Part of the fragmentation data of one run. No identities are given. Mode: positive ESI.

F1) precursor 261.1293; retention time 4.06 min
strong (>30%): 261.1307
medium (5-30%): 75.1044 129.0224 172.9526 190.9578 237.0430 254.8868 259.1124
weak (<5%): 210.2199

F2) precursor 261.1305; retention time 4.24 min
strong (>30%): 261.1318
medium (5-30%): 222.9231 226.0822 237.8946 259.1124

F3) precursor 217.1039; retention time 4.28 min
strong (>30%): 217.1044
medium (5-30%): 105.9221 109.0991 128.9613 157.1071 174.0157 176.9437 210.9170 215.0875

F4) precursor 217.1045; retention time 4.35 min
strong (>30%): 217.1037
medium (5-30%): 94.8893 133.9726 169.9870 188.9386 215.0835

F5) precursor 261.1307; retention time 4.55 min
strong (>30%): 261.1325
medium (5-30%): 85.0985 115.9667 207.0069 216.9809 255.9850
weak (<5%): 241.2643

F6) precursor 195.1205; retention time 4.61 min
strong (>30%): 135.0434 143.9731 173.9804

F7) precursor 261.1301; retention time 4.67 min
strong (>30%): 87.0478 117.9599

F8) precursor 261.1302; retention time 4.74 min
strong (>30%): 261.1308
medium (5-30%): 174.1286 210.8792 251.9074 254.8922
weak (<5%): 256.0150

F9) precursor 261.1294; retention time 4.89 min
strong (>30%): 261.1281
medium (5-30%): 133.0625 226.8932

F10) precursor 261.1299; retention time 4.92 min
strong (>30%): 261.1280
medium (5-30%): 84.0811 241.8909

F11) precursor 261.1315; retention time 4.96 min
strong (>30%): 261.1294
medium (5-30%): 186.1362 199.1723 210.8858 249.9061 259.1118

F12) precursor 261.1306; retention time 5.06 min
strong (>30%): 261.1288
medium (5-30%): 74.9358 80.9497 238.8777 257.7170 259.1018

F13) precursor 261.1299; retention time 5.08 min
strong (>30%): 261.1294
medium (5-30%): 81.0703 135.9757 202.0833 234.9165

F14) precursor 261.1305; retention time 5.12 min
strong (>30%): 261.1300
medium (5-30%): 110.1034 173.1194 221.1471 242.2498 259.3029
weak (<5%): 259.2832

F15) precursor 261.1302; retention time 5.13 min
strong (>30%): 261.1297
medium (5-30%): 115.9555 181.0871 249.0076 259.1196
weak (<5%): 82.9419

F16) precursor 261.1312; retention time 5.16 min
strong (>30%): 261.1325
medium (5-30%): 124.0855 259.1114

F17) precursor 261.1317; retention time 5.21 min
strong (>30%): 261.1312
medium (5-30%): 187.8786 211.8814 217.1100

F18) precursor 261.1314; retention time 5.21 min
strong (>30%): 261.1290
medium (5-30%): 139.0667 236.9156 241.2718 254.8819

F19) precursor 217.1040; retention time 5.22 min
strong (>30%): 217.1067
medium (5-30%): 169.9515 188.9179 210.9137

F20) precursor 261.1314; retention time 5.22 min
strong (>30%): 261.1312
medium (5-30%): 117.9390 259.1173
weak (<5%): 115.0588

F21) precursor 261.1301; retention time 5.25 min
strong (>30%): 261.1337
medium (5-30%): 125.0886 233.0837 254.9002

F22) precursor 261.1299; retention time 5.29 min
strong (>30%): 261.1325
medium (5-30%): 259.1190
weak (<5%): 142.9459

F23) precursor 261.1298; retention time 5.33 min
strong (>30%): 119.9709 139.0778 163.0415 203.1035

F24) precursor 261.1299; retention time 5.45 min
strong (>30%): 261.1304
medium (5-30%): 157.0819 259.1111

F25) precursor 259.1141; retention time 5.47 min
strong (>30%): 259.1161
medium (5-30%): 89.0633 185.0416 197.0780 225.8826 241.2713

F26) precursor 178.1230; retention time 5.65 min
strong (>30%): 178.1207
medium (5-30%): 95.0582 119.0480

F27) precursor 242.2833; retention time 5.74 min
strong (>30%): 242.2864
medium (5-30%): 85.1012 139.0385 169.1568 201.1229

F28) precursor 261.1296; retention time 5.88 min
strong (>30%): 261.1307
medium (5-30%): 175.0720 199.1645 241.8810 251.9111
weak (<5%): 237.9140

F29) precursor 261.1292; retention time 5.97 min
strong (>30%): 261.1299
medium (5-30%): 259.1191

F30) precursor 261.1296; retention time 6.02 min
strong (>30%): 261.1314
medium (5-30%): 201.1382 259.0954 259.1197

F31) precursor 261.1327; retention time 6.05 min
strong (>30%): 146.0620 253.9008

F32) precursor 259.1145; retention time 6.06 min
strong (>30%): 259.1158
medium (5-30%): 101.0606 134.0761 198.1818 230.2521 257.2601

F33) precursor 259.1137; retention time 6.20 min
strong (>30%): 259.1137
medium (5-30%): 98.1057 137.1122 200.1068 229.9322

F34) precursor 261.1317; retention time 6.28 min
strong (>30%): 261.1298
medium (5-30%): 145.0991 258.1328

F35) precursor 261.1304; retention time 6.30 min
strong (>30%): 261.1291
medium (5-30%): 79.0537 124.0888 135.1118 199.1829 229.1450 259.1165

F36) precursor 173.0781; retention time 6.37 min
strong (>30%): 173.0801
medium (5-30%): 77.0020 96.9539 130.0631
weak (<5%): 148.9763

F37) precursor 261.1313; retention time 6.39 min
strong (>30%): 261.1323
medium (5-30%): 259.1150

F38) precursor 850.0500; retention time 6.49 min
strong (>30%): 808.0016
medium (5-30%): 234.9657 245.9379 247.9323 563.9767 675.9883 807.8939 809.0128 846.5992 850.0524

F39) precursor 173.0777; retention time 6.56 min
strong (>30%): 173.0799
medium (5-30%): 98.7741
weak (<5%): 98.8155

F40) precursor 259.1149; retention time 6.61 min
strong (>30%): 259.1115
medium (5-30%): 208.8831 257.1029
weak (<5%): 208.9510

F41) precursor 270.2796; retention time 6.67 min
strong (>30%): 270.2758
medium (5-30%): 110.1069 125.1325 179.1028 226.2581

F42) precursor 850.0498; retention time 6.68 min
strong (>30%): 807.9998
medium (5-30%): 230.9251 245.9365 246.9210 256.9706 299.9298 693.9811 695.9968 808.9948 850.0585

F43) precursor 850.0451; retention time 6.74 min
strong (>30%): 808.0017 808.9951
medium (5-30%): 216.9613 236.9576 245.9357 429.9531 583.9808 675.9844 693.9901 696.0105

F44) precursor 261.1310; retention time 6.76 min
strong (>30%): 261.1308
medium (5-30%): 124.0908 135.1140 171.1151 259.0777

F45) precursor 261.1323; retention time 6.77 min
strong (>30%): 261.1312
medium (5-30%): 100.0754 155.0380 241.2714 241.8625 254.8839
weak (<5%): 165.0631 259.1127

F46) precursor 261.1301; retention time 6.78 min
strong (>30%): 261.1327
medium (5-30%): 174.0972 259.1180

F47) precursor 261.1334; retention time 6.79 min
strong (>30%): 261.1313
medium (5-30%): 146.0623 259.1036 259.1285 259.2718

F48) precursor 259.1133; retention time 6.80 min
strong (>30%): 259.1122
medium (5-30%): 103.0760 129.0921 151.1083 250.8509

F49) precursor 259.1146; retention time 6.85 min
strong (>30%): 259.1137
medium (5-30%): 149.1377 213.1273 220.2120 230.2475 232.1712 257.2500

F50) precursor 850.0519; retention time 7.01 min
strong (>30%): 808.0007
medium (5-30%): 243.9421 244.9293 246.9203 344.2010 563.9651 655.9724 675.9835 809.0078 850.0483

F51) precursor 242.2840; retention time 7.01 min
strong (>30%): 242.2834
medium (5-30%): 182.8951

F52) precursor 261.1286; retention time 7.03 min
strong (>30%): 261.1299
medium (5-30%): 121.1013 245.2222 258.8910 259.1233

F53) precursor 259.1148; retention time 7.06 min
strong (>30%): 259.1160
medium (5-30%): 87.0423 222.1984 252.9463

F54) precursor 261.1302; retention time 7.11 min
strong (>30%): 261.1284
medium (5-30%): 185.1304

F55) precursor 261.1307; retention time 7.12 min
strong (>30%): 261.1306
medium (5-30%): 259.8850 260.1138 260.1710 261.1711

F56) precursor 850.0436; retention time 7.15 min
strong (>30%): 808.0027
medium (5-30%): 164.9559 245.9332 248.9152 675.9738 809.0022 850.0499
weak (<5%): 175.1317 693.9879 810.0278

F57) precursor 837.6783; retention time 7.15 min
strong (>30%): 837.6797
weak (<5%): 117.0929 311.2906 312.2927 434.9297 438.3042 771.9634 807.9924 834.3981 836.0240

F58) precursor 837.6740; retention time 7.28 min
strong (>30%): 837.6802
medium (5-30%): 311.2928
weak (<5%): 227.2024 312.2970 438.2967 553.3987 833.7089 835.6295 835.6821 836.0502

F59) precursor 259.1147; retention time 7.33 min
strong (>30%): 259.1141
medium (5-30%): 81.0685 195.1441 198.1838 223.9632 229.9194 252.9492 257.2413 257.2639

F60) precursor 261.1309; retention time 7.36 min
strong (>30%): 261.1313
medium (5-30%): 87.0452 159.1048 259.1216

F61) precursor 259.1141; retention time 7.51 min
strong (>30%): 259.1131
medium (5-30%): 81.0698 98.0597 107.0852 149.1141 236.9313 257.2695
weak (<5%): 205.0265

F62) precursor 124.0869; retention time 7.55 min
strong (>30%): 124.0869
medium (5-30%): 83.0537

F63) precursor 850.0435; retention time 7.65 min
strong (>30%): 808.0002
medium (5-30%): 117.0908 245.9393 283.2642 299.9229 311.2981 675.9819 676.9831 809.0065 850.0519

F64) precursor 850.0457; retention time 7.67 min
strong (>30%): 808.0005
medium (5-30%): 246.9196 283.2587 311.2956 675.9827 809.0098 850.0495
weak (<5%): 245.9362 543.9566 810.0103

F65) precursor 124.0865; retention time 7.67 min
strong (>30%): 124.0867
medium (5-30%): 123.0934 123.9657

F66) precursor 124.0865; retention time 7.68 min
strong (>30%): 124.0856
medium (5-30%): 123.0907 124.0203

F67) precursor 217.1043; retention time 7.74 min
strong (>30%): 217.1026
medium (5-30%): 139.1114
weak (<5%): 186.0992

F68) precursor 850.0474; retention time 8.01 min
strong (>30%): 283.2637 311.2950
medium (5-30%): 284.2668 312.2968 807.9990 809.0040
weak (<5%): 245.9365 285.2704 675.9827 850.0574

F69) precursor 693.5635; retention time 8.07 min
strong (>30%): 693.5642
medium (5-30%): 283.2605 691.4655
weak (<5%): 123.1152 136.0750 185.1281 227.2033 283.0906 284.2662 309.2811

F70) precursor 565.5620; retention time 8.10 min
strong (>30%): 282.2783 299.3059 310.3105 565.5672
medium (5-30%): 265.2510 281.2976 309.3213 311.3131 327.3359 328.3368

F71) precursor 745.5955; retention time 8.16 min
strong (>30%): 745.5942
weak (<5%): 83.0881 101.0558 106.0640 117.0908 173.1586 175.1328 184.0664 310.2811 671.2953

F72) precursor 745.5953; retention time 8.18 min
strong (>30%): 745.5953
weak (<5%): 87.0431 95.0827 123.1164 175.1281 283.2588 310.2800 311.2927 742.5576 743.5531

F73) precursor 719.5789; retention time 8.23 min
strong (>30%): 719.5800
medium (5-30%): 309.2790
weak (<5%): 87.0429 117.0911 175.1325 184.0747 255.2350 284.2677 310.2834 465.3621

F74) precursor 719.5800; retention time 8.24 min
strong (>30%): 719.5801
medium (5-30%): 309.2787 310.2800
weak (<5%): 121.1049 159.1223 175.1405 203.1279 309.2164 311.2873 487.5098

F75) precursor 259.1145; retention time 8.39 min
strong (>30%): 259.1157
medium (5-30%): 240.0694 257.0892 257.2218

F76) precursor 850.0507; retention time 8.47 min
strong (>30%): 283.2628 311.2951 808.0023
medium (5-30%): 245.9353 246.9205 284.2662 312.2967 431.9465 675.9786 809.0063

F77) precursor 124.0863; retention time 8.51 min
strong (>30%): 124.0855
medium (5-30%): 83.0601

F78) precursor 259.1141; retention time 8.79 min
strong (>30%): 259.1167
medium (5-30%): 136.0905 173.1042 185.1295 231.0722 240.0501 257.0957

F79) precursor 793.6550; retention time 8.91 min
strong (>30%): 793.6534
medium (5-30%): 283.2636 284.2643 285.2694 311.2940 312.2979 313.3014
weak (<5%): 117.0915 314.3028 791.5503

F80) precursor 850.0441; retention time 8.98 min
strong (>30%): 807.9984
medium (5-30%): 245.9353 246.9243 283.2601 297.2814 311.2929 319.9356 675.9665 809.0069 850.0474

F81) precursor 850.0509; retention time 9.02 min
strong (>30%): 808.0007
medium (5-30%): 117.0884 245.9361 283.2635 297.2774 311.2952 312.2971 319.9300 809.0070 850.0478

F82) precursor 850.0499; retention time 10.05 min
strong (>30%): 807.9989
medium (5-30%): 175.9924 227.9203 245.9365 299.9296 311.3080 451.9492 675.9689 809.0104 850.0604

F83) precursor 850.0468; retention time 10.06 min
strong (>30%): 808.0037
medium (5-30%): 87.0429 175.1335 237.9709 245.9343 543.9619 675.9874 808.9995 850.0566
weak (<5%): 246.9230

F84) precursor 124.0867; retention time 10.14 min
strong (>30%): 124.0871
medium (5-30%): 123.0910
weak (<5%): 123.9641 124.0387

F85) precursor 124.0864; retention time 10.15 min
strong (>30%): 123.0920 124.0857
weak (<5%): 123.9630

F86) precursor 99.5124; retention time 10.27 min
strong (>30%): 97.0094
medium (5-30%): 74.9385 87.0039 88.0049 92.9462 98.0063
weak (<5%): 94.8980 97.1289

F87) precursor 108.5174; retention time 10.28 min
strong (>30%): 86.9986 94.0095 97.0088 98.0123 106.0118
medium (5-30%): 78.0557 85.0044 97.9473

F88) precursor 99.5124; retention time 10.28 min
strong (>30%): 97.0098
medium (5-30%): 88.0036 92.9498 96.0088
weak (<5%): 78.9992 87.0037 88.0552 88.9538 88.9992 98.0073

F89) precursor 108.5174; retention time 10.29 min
strong (>30%): 87.0023 97.0101 98.0106 106.0148
medium (5-30%): 77.9975 93.9716 94.0114 94.9440 105.9954 107.0137

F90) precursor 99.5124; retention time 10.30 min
strong (>30%): 97.0095
medium (5-30%): 87.0051 88.0062 89.0024 96.0100 98.0065
weak (<5%): 74.9396 87.9841 91.0370 97.0621

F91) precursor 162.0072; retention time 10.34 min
strong (>30%): 116.9728 117.9785
medium (5-30%): 75.9486 84.9606 93.0721 96.0894 114.9689 133.9678 139.9810 148.9809

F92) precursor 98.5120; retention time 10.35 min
strong (>30%): 87.0033 95.0117 96.0095
medium (5-30%): 86.0055 86.9313 88.0063 88.0213 90.9334 96.0774 97.0088

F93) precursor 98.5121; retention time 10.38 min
strong (>30%): 87.0040 96.0091
medium (5-30%): 78.0058 86.0061 88.0232 88.9525 95.0145 97.0110
weak (<5%): 91.9485 95.0900

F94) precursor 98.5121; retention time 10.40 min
strong (>30%): 87.0060 96.0095
medium (5-30%): 92.9478 95.0121
weak (<5%): 96.0480

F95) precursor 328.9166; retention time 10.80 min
strong (>30%): 208.8856 226.8928 282.8813
medium (5-30%): 128.8719 172.8718 198.8982 254.8941 263.9042 264.8709 283.8896

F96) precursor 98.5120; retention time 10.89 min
strong (>30%): 87.0039 96.0093
medium (5-30%): 87.1032 90.9474 95.0114

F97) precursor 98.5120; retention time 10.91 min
strong (>30%): 86.0052 87.0050 96.0082
medium (5-30%): 78.0023 90.9499 95.0054 97.0087

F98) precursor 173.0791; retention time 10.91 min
strong (>30%): 148.9764 150.0119 173.0791
medium (5-30%): 85.9465 107.9487 125.9574 149.9393 153.9672 155.9780 156.9642

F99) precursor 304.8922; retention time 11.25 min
strong (>30%): 213.8853 226.8958 235.8723 253.8801 263.9037 282.8734 298.8760 303.1427
medium (5-30%): 181.8843 202.8704

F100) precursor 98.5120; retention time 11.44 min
strong (>30%): 87.0026 96.0090
medium (5-30%): 86.0059 95.0080 97.0004

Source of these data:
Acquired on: maXis
Study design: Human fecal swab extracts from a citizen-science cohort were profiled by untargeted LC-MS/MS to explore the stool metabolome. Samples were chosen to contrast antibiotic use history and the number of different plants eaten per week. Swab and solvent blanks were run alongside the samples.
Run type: blank
Study: AMG 500 09202016
Keywords: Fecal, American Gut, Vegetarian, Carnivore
